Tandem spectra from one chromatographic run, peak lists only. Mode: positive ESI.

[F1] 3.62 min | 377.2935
• 375.2148=1.000
• 349.1588=0.814
• 358.2183=0.712
• 105.0658=0.678
• 339.1688=0.551
• 216.2732=0.534
• 120.0931=0.509
• 235.1067=0.483
• 345.4251=0.458
• 108.0794=0.449
• 206.0899=0.432
• 338.0663=0.432
• 236.0843=0.407
• 340.6623=0.407

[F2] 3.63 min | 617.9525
• 614.3409=1.000
• 615.3436=0.412
• 614.8438=0.374
• 600.3363=0.355
• 608.8380=0.344
• 615.8409=0.344
• 377.2247=0.244
• 500.7444=0.244
• 471.2358=0.241
• 495.2546=0.241
• 373.1952=0.229
• 516.3004=0.221
• 482.2610=0.214
• 227.1759=0.210

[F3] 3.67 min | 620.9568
• 617.8426=1.000
• 618.3423=0.812
• 618.8439=0.375
• 619.3448=0.136
• 608.8314=0.057
• 603.8384=0.035
• 610.8443=0.033
• 609.8485=0.029
• 609.3420=0.029
• 610.3597=0.023
• 611.3503=0.021
• 469.2797=0.018
• 462.2801=0.016
• 604.3405=0.015

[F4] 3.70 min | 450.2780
• 135.0356=1.000
• 415.2591=0.933
• 272.1095=0.883
• 425.2186=0.883
• 153.0649=0.867
• 361.2002=0.867
• 347.2025=0.850
• 47.9352=0.833
• 448.2248=0.833
• 165.1256=0.816
• 429.8566=0.816
• 448.6942=0.784
• 100.0744=0.767
• 149.1431=0.767

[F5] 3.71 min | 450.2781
• 430.1992=1.000
• 107.0821=0.966
• 138.8577=0.966
• 195.1423=0.933
• 420.2097=0.933
• 199.0896=0.916
• 439.1957=0.900
• 117.0694=0.883
• 198.7612=0.883
• 443.9134=0.883
• 447.2616=0.866
• 100.0744=0.816
• 193.0504=0.816
• 419.1782=0.766

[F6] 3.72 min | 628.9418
• 625.8262=1.000
• 626.3278=0.878
• 626.8287=0.744
• 617.8159=0.234
• 627.3261=0.205
• 610.8386=0.198
• 620.8475=0.164
• 616.3215=0.156
• 120.0776=0.149
• 405.6891=0.149
• 470.7298=0.144
• 617.3263=0.144
• 462.7899=0.134
• 625.3261=0.130

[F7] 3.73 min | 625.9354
• 622.3483=1.000
• 622.8498=0.612
• 333.1948=0.541
• 617.3166=0.503
• 423.2061=0.486
• 555.2929=0.416
• 621.8524=0.410
• 608.3138=0.399
• 517.2595=0.393
• 551.2293=0.383
• 575.8035=0.377
• 425.7075=0.339
• 440.7408=0.339
• 581.2733=0.317

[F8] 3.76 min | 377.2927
• 375.2158=1.000
• 374.2150=0.514
• 363.2444=0.261
• 228.1497=0.258
• 97.0101=0.227
• 342.1868=0.222
• 373.1972=0.218
• 357.2070=0.208
• 360.1952=0.208
• 279.1481=0.182
• 143.0746=0.172
• 154.1061=0.165
• 165.0875=0.163
• 263.1333=0.144

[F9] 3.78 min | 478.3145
• 476.2200=1.000
• 476.2542=0.803
• 424.8763=0.757
• 211.1418=0.747
• 283.1728=0.663
• 408.2684=0.580
• 425.2136=0.580
• 341.0186=0.560
• 139.0761=0.533
• 196.1074=0.533
• 457.9241=0.523
• 422.8705=0.514
• 428.7477=0.514
• 203.1488=0.505

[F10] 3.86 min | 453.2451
• 222.1583=1.000
• 343.1985=0.791
• 154.1532=0.651
• 156.0768=0.651
• 298.2669=0.651
• 411.0688=0.651
• 425.2238=0.651
• 268.0086=0.639
• 317.8518=0.639
• 179.1423=0.616
• 218.0480=0.605
• 313.0583=0.605
• 397.2012=0.605
• 247.9898=0.593

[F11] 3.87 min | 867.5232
• 453.1665=1.000
• 454.1710=0.330
• 455.1675=0.151
• 437.1892=0.061
• 450.2013=0.050
• 438.1944=0.029
• 452.1953=0.022
• 453.0103=0.018
• 373.3380=0.016
• 418.8370=0.015
• 456.1731=0.015
• 689.9272=0.014
• 841.9297=0.014
• 406.8065=0.013

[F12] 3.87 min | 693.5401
• 437.1914=1.000
• 438.1982=0.333
• 357.1988=0.233
• 439.1950=0.153
• 627.5557=0.112
• 313.1464=0.110
• 435.3304=0.108
• 531.7416=0.106
• 691.3761=0.106
• 418.8859=0.104
• 514.7827=0.104
• 552.8530=0.104
• 401.1818=0.102
• 136.0811=0.097

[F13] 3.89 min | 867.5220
• 453.1655=1.000
• 454.1682=0.263
• 455.1650=0.138
• 437.1907=0.056
• 450.2003=0.044
• 456.1701=0.031
• 452.1937=0.016
• 451.2042=0.015
• 452.7098=0.014
• 275.1845=0.013
• 50.0034=0.013
• 646.2186=0.013
• 438.1938=0.012
• 458.4177=0.012

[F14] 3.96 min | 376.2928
• 358.2178=1.000
• 374.2270=0.660
• 344.2044=0.645
• 183.0994=0.610
• 97.0258=0.539
• 326.1924=0.497
• 295.9369=0.447
• 302.1667=0.447
• 189.0506=0.404
• 152.0718=0.397
• 258.1397=0.390
• 189.0884=0.383
• 291.1220=0.383
• 194.8440=0.376

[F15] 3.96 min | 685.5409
• 437.1908=1.000
• 335.2104=0.169
• 677.4204=0.151
• 433.2308=0.123
• 438.1947=0.123
• 195.7869=0.119
• 357.2282=0.115
• 662.8189=0.113
• 313.1775=0.111
• 635.2766=0.107
• 679.9248=0.105
• 617.9041=0.103
• 640.3127=0.103
• 637.3248=0.101

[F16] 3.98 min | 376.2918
• 374.2209=1.000
• 374.2139=0.868
• 326.1890=0.684
• 368.4307=0.640
• 345.2051=0.544
• 339.1919=0.491
• 145.1042=0.474
• 287.1183=0.474
• 276.0570=0.465
• 166.0682=0.456
• 307.9895=0.456
• 100.0186=0.447
• 117.0673=0.438
• 119.0873=0.430

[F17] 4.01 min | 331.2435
• 329.1734=1.000
• 292.9311=0.640
• 227.0614=0.593
• 126.1257=0.581
• 140.0634=0.581
• 204.0742=0.535
• 221.1264=0.535
• 219.1655=0.523
• 264.1216=0.523
• 155.0213=0.512
• 214.9197=0.512
• 219.0918=0.512
• 277.2121=0.512
• 108.9998=0.500

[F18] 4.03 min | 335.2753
• 333.2024=1.000
• 175.1112=0.160
• 145.1001=0.155
• 327.8423=0.120
• 252.0834=0.111
• 166.8744=0.105
• 286.8549=0.105
• 283.1655=0.097
• 153.0549=0.094
• 147.1153=0.092
• 154.0686=0.090
• 319.2467=0.090
• 146.1031=0.088
• 173.1204=0.088

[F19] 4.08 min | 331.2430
• 181.1194=1.000
• 329.1685=0.772
• 244.1577=0.623
• 237.1031=0.606
• 261.1441=0.588
• 289.1786=0.553
• 277.2202=0.491
• 202.1876=0.474
• 251.9062=0.465
• 184.0509=0.447
• 263.1938=0.447
• 269.0968=0.447
• 113.0556=0.439
• 141.1229=0.439

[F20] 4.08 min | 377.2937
• 375.2115=1.000
• 105.0717=0.126
• 263.9499=0.106
• 281.2194=0.102
• 178.0654=0.098
• 114.0333=0.097
• 145.1015=0.095
• 338.0580=0.095
• 161.0560=0.091
• 351.1703=0.089
• 143.0851=0.087
• 358.2170=0.087
• 123.0752=0.086
• 370.2392=0.086

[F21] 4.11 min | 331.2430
• 251.1585=1.000
• 247.1304=0.638
• 313.2052=0.569
• 298.1766=0.552
• 329.1728=0.543
• 253.1334=0.535
• 253.1742=0.535
• 223.1539=0.517
• 295.2145=0.517
• 171.1698=0.500
• 321.1060=0.474
• 236.0074=0.466
• 239.1981=0.457
• 313.9736=0.457

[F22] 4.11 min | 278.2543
• 194.9799=1.000
• 252.0803=0.946
• 234.0485=0.927
• 183.9755=0.909
• 65.0298=0.891
• 119.0872=0.891
• 169.0464=0.891
• 105.0691=0.873
• 192.0864=0.855
• 212.9111=0.855
• 207.0020=0.836
• 133.0584=0.800
• 162.0985=0.800
• 184.9785=0.800

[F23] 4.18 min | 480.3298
• 478.2285=1.000
• 140.0514=0.123
• 389.4662=0.123
• 444.2728=0.121
• 253.0730=0.109
• 229.1562=0.105
• 93.0652=0.103
• 333.1825=0.103
• 395.7643=0.103
• 471.1518=0.103
• 456.4031=0.101
• 299.0529=0.099
• 321.1444=0.099
• 169.1288=0.097

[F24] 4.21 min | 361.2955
• 315.1912=1.000
• 343.2232=0.341
• 359.2142=0.303
• 316.1911=0.213
• 158.9632=0.200
• 107.0882=0.190
• 171.1124=0.166
• 297.1761=0.160
• 317.2104=0.129
• 204.8882=0.115
• 255.1389=0.113
• 272.1190=0.113
• 285.3568=0.112
• 171.0838=0.110

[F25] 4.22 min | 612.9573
• 609.8412=1.000
• 610.8427=0.822
• 610.3495=0.363
• 611.3495=0.212
• 600.8542=0.208
• 601.3397=0.180
• 437.1884=0.167
• 609.7517=0.155
• 602.8539=0.153
• 497.7768=0.144
• 348.2042=0.142
• 423.7459=0.142
• 288.1948=0.137
• 510.7964=0.135

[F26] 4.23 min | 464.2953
• 211.1490=1.000
• 210.0485=0.657
• 462.3178=0.657
• 263.0069=0.636
• 445.1469=0.625
• 228.1184=0.615
• 276.1395=0.604
• 462.2815=0.604
• 357.1901=0.594
• 289.9580=0.583
• 299.1328=0.583
• 442.4717=0.573
• 451.1721=0.573
• 335.2173=0.552

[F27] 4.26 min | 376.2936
• 326.1900=1.000
• 358.2178=0.743
• 344.2024=0.628
• 119.0822=0.386
• 374.2391=0.314
• 145.1004=0.310
• 99.0240=0.307
• 274.1703=0.245
• 152.0521=0.238
• 242.1069=0.238
• 277.1349=0.227
• 287.1503=0.217
• 153.0650=0.209
• 253.1149=0.209

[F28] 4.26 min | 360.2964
• 315.1892=1.000
• 316.1988=0.518
• 358.2074=0.422
• 190.0946=0.344
• 247.1499=0.344
• 134.0937=0.331
• 205.1621=0.331
• 275.1253=0.325
• 263.8826=0.313
• 309.9803=0.307
• 131.0822=0.301
• 116.0488=0.295
• 258.1237=0.295
• 137.0367=0.289

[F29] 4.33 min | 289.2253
• 214.0102=1.000
• 95.0827=0.742
• 220.9259=0.733
• 161.0901=0.708
• 273.1817=0.600
• 261.1251=0.550
• 195.1382=0.500
• 197.0977=0.500
• 156.1011=0.492
• 245.1604=0.483
• 268.0598=0.475
• 252.1308=0.467
• 252.3141=0.450
• 136.0829=0.433

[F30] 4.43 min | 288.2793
• 286.3087=1.000
• 117.0679=0.832
• 273.1805=0.764
• 173.1292=0.680
• 247.7952=0.376
• 159.1224=0.354
• 174.1306=0.337
• 111.0628=0.320
• 255.9286=0.320
• 179.1139=0.309
• 263.0623=0.309
• 146.1179=0.303
• 280.0866=0.298
• 161.1001=0.292

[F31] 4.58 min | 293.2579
• 291.1931=1.000
• 273.1835=0.259
• 275.1956=0.221
• 274.1861=0.204
• 291.1617=0.179
• 273.2132=0.130
• 247.1250=0.116
• 153.0921=0.109
• 151.1299=0.107
• 119.0809=0.105
• 233.8966=0.105
• 187.0064=0.103
• 187.9821=0.103
• 227.1398=0.103

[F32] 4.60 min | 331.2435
• 315.1632=1.000
• 253.1748=0.718
• 285.1403=0.709
• 233.1103=0.581
• 195.1025=0.573
• 329.1976=0.564
• 139.0057=0.487
• 290.1523=0.470
• 297.2499=0.470
• 226.0254=0.462
• 288.1008=0.462
• 288.1786=0.462
• 312.6847=0.462
• 141.1281=0.453

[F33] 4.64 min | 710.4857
• 498.2084=1.000
• 619.8552=0.559
• 496.2484=0.496
• 611.2967=0.465
• 566.0522=0.457
• 98.9705=0.449
• 354.7461=0.394
• 161.0514=0.370
• 272.1426=0.370
• 197.1149=0.347
• 398.1809=0.347
• 547.2877=0.347
• 662.0558=0.347
• 661.8920=0.339

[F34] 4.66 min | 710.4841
• 498.2115=1.000
• 612.2948=0.406
• 496.2447=0.380
• 499.2063=0.345
• 611.2936=0.275
• 380.1709=0.253
• 544.5200=0.214
• 316.1640=0.210
• 636.4250=0.210
• 516.8197=0.205
• 483.2091=0.196
• 339.1941=0.188
• 419.2431=0.188
• 511.3097=0.188

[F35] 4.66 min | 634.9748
• 631.8553=1.000
• 632.3618=0.566
• 632.8599=0.413
• 339.1864=0.313
• 340.1988=0.250
• 339.2180=0.223
• 633.3611=0.172
• 615.3554=0.150
• 215.1007=0.143
• 410.1843=0.138
• 492.2595=0.138
• 510.2706=0.138
• 320.9170=0.136
• 533.8211=0.131

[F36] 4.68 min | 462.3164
• 434.2273=1.000
• 358.2140=0.657
• 383.1672=0.616
• 393.8669=0.616
• 459.2600=0.576
• 238.9858=0.566
• 241.1198=0.566
• 411.8023=0.566
• 413.2592=0.566
• 439.0536=0.546
• 454.0219=0.535
• 307.2388=0.515
• 312.1740=0.515
• 115.0474=0.505

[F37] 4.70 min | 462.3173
• 460.2398=1.000

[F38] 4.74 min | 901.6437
• 462.2359=1.000
• 464.2339=0.283
• 463.2383=0.250
• 465.2355=0.084
• 466.2427=0.017
• 466.0950=0.010

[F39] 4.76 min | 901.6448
• 462.2356=1.000
• 464.2339=0.412
• 463.2386=0.344
• 465.2365=0.118
• 462.3094=0.022
• 466.2475=0.017
• 380.0583=0.013
• 563.3035=0.012
• 431.9759=0.012
• 342.0959=0.012
• 443.3472=0.012
• 462.3744=0.012
• 464.0115=0.012
• 303.2745=0.011

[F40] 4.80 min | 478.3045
• 401.1642=1.000
• 402.1686=0.962
• 460.2094=0.823
• 458.2218=0.785
• 339.1812=0.759
• 382.9080=0.734
• 476.3244=0.722
• 475.4659=0.696
• 346.2278=0.658
• 275.0427=0.646
• 379.2325=0.633
• 225.1193=0.620
• 261.1736=0.620
• 279.1908=0.620

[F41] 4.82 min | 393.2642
• 317.2056=1.000
• 318.2114=0.185
• 333.1751=0.173
• 316.1606=0.129
• 315.1597=0.119
• 359.2143=0.113
• 374.2155=0.102
• 334.1797=0.086
• 167.1009=0.078
• 193.1113=0.078
• 363.1812=0.076
• 230.1431=0.074
• 161.1371=0.068
• 356.7616=0.068

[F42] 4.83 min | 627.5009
• 351.1844=1.000
• 315.1612=0.698
• 333.1729=0.625
• 609.3818=0.495
• 316.1634=0.393
• 317.2066=0.317
• 591.3748=0.216
• 334.1718=0.211
• 592.3746=0.196
• 352.1842=0.163
• 339.1834=0.155
• 610.3876=0.136
• 335.1805=0.122
• 607.3479=0.097

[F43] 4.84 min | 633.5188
• 339.1877=1.000
• 340.1948=0.309
• 341.2049=0.172
• 317.2062=0.144
• 333.1806=0.114
• 610.3978=0.088
• 288.1349=0.087
• 149.0899=0.085
• 352.8521=0.085
• 612.3852=0.081
• 631.1705=0.081
• 358.2301=0.078
• 331.1564=0.076
• 446.2448=0.072

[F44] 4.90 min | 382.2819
• 380.2418=1.000
• 335.1831=0.820
• 334.1796=0.622
• 380.6834=0.496
• 339.1975=0.477
• 340.0522=0.468
• 347.2135=0.468
• 169.0257=0.459
• 279.9529=0.459
• 301.0430=0.459
• 269.9730=0.441
• 271.1286=0.441
• 162.0479=0.433
• 379.2317=0.433

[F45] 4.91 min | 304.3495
• 212.2336=1.000
• 302.1821=0.349
• 245.0671=0.331
• 69.0415=0.325
• 93.0559=0.314
• 111.0270=0.308
• 166.0322=0.290
• 119.0895=0.284
• 91.0510=0.254
• 162.9715=0.249
• 248.0235=0.231
• 276.9041=0.225
• 288.2254=0.219

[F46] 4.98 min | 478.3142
• 478.2324=1.000

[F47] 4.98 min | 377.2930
• 375.2116=1.000
• 111.0626=0.289
• 121.0588=0.269
• 252.8583=0.244
• 137.0762=0.234
• 225.1341=0.234
• 317.1380=0.234
• 140.9175=0.229
• 333.1667=0.229
• 172.0798=0.223
• 220.0770=0.223
• 195.1244=0.218
• 223.1407=0.218
• 317.1779=0.218

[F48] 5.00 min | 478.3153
• 476.3582=1.000
• 475.8606=0.881
• 475.3594=0.792

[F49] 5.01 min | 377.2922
• 375.3203=1.000
• 365.0134=0.670
• 179.1596=0.588
• 175.1588=0.577
• 178.0768=0.547
• 137.1295=0.536
• 189.0853=0.505
• 249.0831=0.505
• 149.1759=0.485
• 180.0613=0.485
• 360.7814=0.485
• 225.1512=0.474
• 277.2990=0.474
• 307.2535=0.474

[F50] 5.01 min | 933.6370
• 478.3684=1.000
• 480.3668=0.300
• 479.3714=0.217
• 481.3685=0.056

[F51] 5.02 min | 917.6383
• 462.3688=1.000
• 478.3685=0.791
• 480.3654=0.285
• 464.3664=0.271
• 463.3713=0.248
• 479.3709=0.237
• 465.3689=0.086
• 481.3704=0.062
• 458.3776=0.036
• 466.3730=0.023
• 459.3806=0.018
• 426.3397=0.018
• 457.3810=0.016
• 456.3744=0.015

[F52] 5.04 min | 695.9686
• 467.4957=1.000
• 468.4913=0.727
• 468.9974=0.572
• 467.9955=0.547
• 469.4930=0.367
• 476.4941=0.257
• 456.5062=0.240
• 442.4744=0.207
• 475.4944=0.178
• 478.4839=0.172
• 427.4615=0.165
• 388.4743=0.158
• 458.4741=0.154
• 351.3981=0.149

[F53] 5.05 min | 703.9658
• 475.4957=1.000
• 476.4951=0.596
• 475.9981=0.429
• 476.9967=0.320
• 477.4938=0.185
• 477.9932=0.081
• 456.5117=0.050
• 494.4770=0.048
• 438.4214=0.046
• 424.4659=0.045
• 439.4276=0.039
• 247.7408=0.031
• 478.9892=0.030
• 426.4694=0.027

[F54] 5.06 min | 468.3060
• 465.5016=1.000
• 466.5088=0.326
• 312.3575=0.231
• 294.3343=0.214
• 262.2964=0.202
• 410.4380=0.200
• 466.5573=0.186
• 283.3552=0.176
• 424.4652=0.171
• 458.5104=0.164
• 222.1773=0.159
• 386.3926=0.155
• 440.5168=0.155
• 451.4779=0.155

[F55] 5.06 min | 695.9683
• 467.4906=1.000
• 468.4919=0.996
• 467.9922=0.403
• 469.4915=0.386
• 469.9921=0.386
• 468.9933=0.305
• 480.4801=0.292
• 426.4587=0.236
• 456.5054=0.217
• 372.4554=0.213
• 475.4909=0.207
• 478.4823=0.205
• 476.4923=0.192
• 451.4694=0.180

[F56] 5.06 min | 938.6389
• 480.5052=1.000
• 478.5062=0.964
• 479.5095=0.556
• 481.5074=0.279
• 482.5106=0.046
• 483.5137=0.011

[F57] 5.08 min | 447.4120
• 227.2171=1.000
• 267.2593=0.890
• 177.1920=0.878
• 354.7392=0.768
• 239.1626=0.756
• 257.1802=0.744
• 304.7193=0.646
• 432.3302=0.646
• 310.2028=0.634
• 379.3573=0.634
• 431.0585=0.634
• 105.0972=0.610
• 249.2157=0.610
• 444.4777=0.610

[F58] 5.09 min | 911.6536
• 462.3715=1.000
• 478.3693=0.859
• 456.3802=0.398
• 424.3443=0.205
• 480.3706=0.127
• 463.3732=0.117
• 457.3789=0.083
• 458.3848=0.079
• 200.1022=0.062
• 479.3701=0.062
• 218.1173=0.058
• 182.1308=0.052
• 426.3415=0.052
• 457.3359=0.046

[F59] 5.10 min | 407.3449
• 309.1996=1.000
• 243.0993=0.368
• 201.0382=0.348
• 305.0526=0.329
• 398.2449=0.329
• 329.2035=0.310
• 167.0318=0.303
• 208.0704=0.303
• 211.0657=0.297
• 249.1727=0.297
• 343.2205=0.297
• 383.2010=0.297
• 404.7735=0.297
• 152.0769=0.290

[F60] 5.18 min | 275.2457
• 219.1709=1.000
• 149.1274=0.622
• 133.0968=0.530
• 135.1142=0.490
• 107.0813=0.470
• 119.0817=0.466
• 121.0982=0.462
• 187.1456=0.454
• 145.0968=0.361
• 163.1413=0.354
• 239.1733=0.313
• 105.0678=0.301
• 257.1923=0.301
• 193.1196=0.269

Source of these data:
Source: Cyanobacteria
Mass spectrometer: maXis
Preparation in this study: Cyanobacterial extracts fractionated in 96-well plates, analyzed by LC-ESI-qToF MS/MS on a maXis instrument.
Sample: method: LC-ESI-qToF MS/MS, maXis
Dataset: Cyanobacteria
Repository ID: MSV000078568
